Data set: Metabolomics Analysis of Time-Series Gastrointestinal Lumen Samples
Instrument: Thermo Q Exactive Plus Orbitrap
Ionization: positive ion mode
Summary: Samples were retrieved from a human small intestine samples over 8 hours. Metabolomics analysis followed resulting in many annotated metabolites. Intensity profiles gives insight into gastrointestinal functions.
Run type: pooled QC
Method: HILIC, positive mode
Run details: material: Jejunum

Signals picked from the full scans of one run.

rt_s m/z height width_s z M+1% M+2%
601 77.039 1.7e6 8 1 7 -
601 245.057 6.2e5 4 - - -
602 241.032 1.5e6 4 1 8 8
602 60.045 6.3e5 8 - - -
602 263.014 3.4e5 3 - - -
602 331.149 2.9e5 6 - - -
602 95.049 6.0e5 8 - - -
603 83.061 5.7e5 26 - - -
603 88.112 6.2e5 10 - - -
604 122.097 7.6e5 20 - - -
604 400.161 2.7e5 2 - - -
604 88.076 2.5e6 4 - - -
604 60.045 5.4e5 3 - - -
605 214.030 4.6e5 10 - - -
605 689.213 3.8e5 3 - - -
606 118.065 2.1e6 4 - - -
606 214.036 3.8e5 9 - - -
607 684.258 4.9e5 4 1 29 -
607 152.036 1.2e6 4 1 10 7
607 111.010 1.0e6 5 - - -
607 169.046 9.5e5 4 - - -
607 129.020 8.9e5 4 1 9 -
607 265.016 5.7e5 4 - - -
607 146.030 4.1e5 4 - - -
607 82.014 3.0e5 4 - - -
607 223.989 2.4e5 5 - - -
607 266.018 2.3e5 3 - - -
608 77.039 1.9e6 3 1 6 -
608 75.100 1.2e6 3 - - -
608 242.000 5.7e5 4 1 21 25
608 82.537 4.1e5 4 - - -
608 214.071 2.8e5 8 - - -
611 77.039 1.8e6 4 1 8 -
611 214.147 6.9e5 18 - - -
611 118.087 2.4e6 2 - - -
612 100.112 5.1e5 36 - - -
612 214.030 5.1e5 9 - - -
613 163.133 9.7e5 152 - - -
614 88.112 6.6e5 10 - - -
614 101.079 4.9e5 14 - - -
615 77.039 1.6e6 3 1 9 -
615 95.049 6.7e5 13 - - -
615 84.960 4.7e5 11 - - -
616 214.036 3.8e5 7 - - -
617 118.066 1.8e6 3 - - -
617 75.100 1.1e6 4 - - -
618 118.087 2.5e6 6 - - -
618 77.039 1.7e6 3 - - -
618 471.220 5.6e5 4 1 26 -
619 102.128 2.2e6 41 - - -
620 116.107 7.8e5 4 - - -
621 77.039 1.7e6 3 - - -
621 125.987 6.3e5 9 - - -
622 118.065 2.1e6 2 - - -
622 111.092 1.8e6 6 - - -
622 88.076 2.5e6 2 - - -
622 122.097 7.5e5 10 - - -
623 214.149 7.0e5 7 - - -
623 84.960 9.2e5 8 - - -
623 116.107 7.3e5 25 - - -
624 118.087 2.4e6 10 - - -
624 60.045 7.3e5 9 - - -
625 77.039 2.0e6 5 - - -
625 125.987 2.1e6 3 - - -
626 139.123 1.2e6 6 - - -
626 214.030 5.0e5 10 - - -
626 101.079 4.9e5 26 - - -
626 160.023 3.7e5 162 - - -
626 88.112 6.1e5 5 - - -
626 118.065 2.0e6 4 - - -
627 185.024 3.6e5 13 - - -
627 102.971 2.7e5 15 - - -
627 143.997 1.9e6 14 - - -
627 111.092 1.7e6 10 - - -
627 255.945 5.4e5 13 - - -
627 232.929 4.4e5 14 - - -
628 214.918 7.1e5 15 - - -
628 273.956 3.8e5 11 - - -
628 126.990 3.2e5 11 - - -
628 282.906 2.6e5 21 - - -
629 118.065 1.9e6 2 - - -
629 214.037 3.3e5 3 - - -
631 118.065 2.1e6 7 - - -
631 102.128 1.8e6 2 - - -
631 75.100 9.3e5 3 - - -
631 139.123 1.1e6 24 - - -
631 77.039 1.8e6 4 - - -
631 99.531 2.6e5 9 - - -
631 117.139 2.3e5 65 - - -
632 102.128 2.0e6 2 - - -
633 88.112 6.9e5 5 - - -
634 60.045 7.5e5 7 - - -
634 122.097 7.3e5 7 1 13 -
635 214.031 6.4e5 4 - - -
635 214.145 6.1e5 10 - - -
636 77.039 1.9e6 7 1 8 -
636 111.092 1.5e6 3 - - -
636 214.148 7.0e5 11 - - -
636 83.061 4.5e5 21 - - -
637 118.065 2.1e6 15 - - -
637 111.092 1.6e6 3 - - -
637 214.100 1.1e6 40 - - -
638 214.036 6.1e5 4 - - -
639 60.045 7.3e5 5 - - -
639 122.097 6.7e5 6 - - -
640 88.112 6.0e5 4 - - -
641 111.092 1.5e6 3 - - -
641 102.128 2.1e6 5 - - -
641 77.039 1.9e6 4 - - -
641 214.102 1.2e6 168 - - -
642 88.112 6.5e5 3 1 7 -
642 95.049 7.3e5 33 - - -
644 111.092 1.4e6 3 - - -
646 60.045 7.3e5 5 - - -
647 74.099 2.4e5 5 - - -
647 111.092 1.5e6 5 - - -
647 122.097 6.5e5 6 - - -
648 88.112 6.3e5 3 - - -
648 214.149 6.8e5 9 - - -
648 214.036 4.7e5 8 - - -
649 60.045 7.4e5 4 - - -
650 102.128 2.1e6 20 - - -
651 134.118 2.7e5 51 - - -
652 118.065 2.0e6 6 - - -
652 118.087 2.5e6 22 - - -
652 111.092 1.4e6 9 - - -
652 95.049 7.3e5 5 - - -
652 122.097 7.1e5 9 - - -
652 88.112 6.8e5 5 - - -
652 115.123 6.5e5 10 1 6 -
652 83.061 3.7e5 5 - - -
652 73.084 3.0e5 34 - - -
654 88.112 6.9e5 6 - - -
655 118.087 2.4e6 3 - - -
655 77.039 2.0e6 6 - - -
655 214.102 1.3e6 21 - - -
655 83.061 4.1e5 47 - - -
656 118.065 2.0e6 10 - - -
658 115.123 5.1e5 2 - - -
658 60.045 8.4e5 10 - - -
659 79.021 4.0e5 66 - - -
659 77.039 1.9e6 4 - - -
659 100.112 4.3e5 91 - - -
660 88.112 7.4e5 6 - - -
661 118.087 2.4e6 3 - - -
662 111.092 1.5e6 3 - - -
662 91.095 2.5e5 64 - - -
662 214.150 6.6e5 5 - - -
662 115.123 5.8e5 35 - - -
663 111.092 1.3e6 6 - - -
663 60.045 7.4e5 2 - - -
664 214.144 3.9e5 3 - - -
665 60.045 8.4e5 2 - - -
666 77.039 1.9e6 2 1 8 -
666 139.123 1.0e6 14 - - -
666 141.959 1.5e6 40 - - -
668 75.100 1.1e6 7 - - -
668 214.109 3.4e5 16 - - -
668 60.045 7.5e5 4 - - -
669 111.092 1.3e6 1 - - -
669 95.049 7.7e5 9 - - -
669 74.098 4.1e5 2 - - -
670 77.039 1.9e6 6 - - -
671 118.065 2.0e6 12 - - -
671 60.045 8.3e5 3 - - -
671 214.144 4.0e5 4 - - -
671 214.032 7.2e5 5 - - -
671 84.960 2.2e6 6 - - -
671 88.112 6.5e5 8 1 11 -
672 214.035 6.8e5 10 - - -
672 122.097 6.7e5 18 - - -
672 214.151 5.4e5 7 - - -
672 163.133 9.7e5 23 - - -
673 88.112 7.6e5 5 - - -
673 113.964 3.4e5 32 - - -
673 111.092 1.3e6 7 1 10 -
674 139.123 1.0e6 7 - - -
674 88.076 2.5e6 3 - - -
674 125.987 1.6e6 6 - - -
675 77.039 1.9e6 4 - - -
675 97.969 2.9e5 43 - - -
676 60.045 8.7e5 7 - - -
677 118.065 1.7e6 6 - - -
678 139.123 8.6e5 3 - - -
678 214.144 4.4e5 6 - - -
678 111.092 1.3e6 6 - - -
680 84.960 1.9e6 8 - - -
680 139.123 9.1e5 4 - - -
681 141.959 1.6e6 14 - - -
681 77.039 2.1e6 8 1 6 -
682 118.065 1.6e6 6 - - -
682 61.040 5.0e5 58 - - -
683 75.100 1.0e6 3 - - -
683 122.097 6.1e5 9 - - -
684 111.092 1.3e6 7 - - -
684 139.123 9.1e5 2 - - -
684 95.049 8.1e5 16 - - -
685 116.107 7.1e5 49 - - -
685 105.045 2.8e5 147 - - -
686 60.045 7.6e5 2 - - -
